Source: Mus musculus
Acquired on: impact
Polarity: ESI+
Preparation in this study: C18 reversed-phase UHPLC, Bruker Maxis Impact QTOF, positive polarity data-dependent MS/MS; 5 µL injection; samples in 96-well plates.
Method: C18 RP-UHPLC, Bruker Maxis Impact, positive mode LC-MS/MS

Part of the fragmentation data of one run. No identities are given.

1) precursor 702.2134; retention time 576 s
#mass  RelativeIntensity
223.062  46
281.050  22
299.061  33
341.016  20
355.070  100
356.071  38
357.068  24
359.028  33
371.099  29
429.086  23

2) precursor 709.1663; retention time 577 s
#mass  RelativeIntensity
301.061  5
357.068  6
707.170  100
709.166  48

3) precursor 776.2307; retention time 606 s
#mass  RelativeIntensity
223.063  36
285.008  22
299.060  35
341.018  22
355.069  100
356.072  32
357.068  31
359.029  24
371.101  42
429.089  24

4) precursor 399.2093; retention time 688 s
#mass  RelativeIntensity
115.961  18
117.960  15
147.115  19
222.016  11
262.049  24
278.078  31
280.079  10
352.677  100
353.180  32
353.678  16
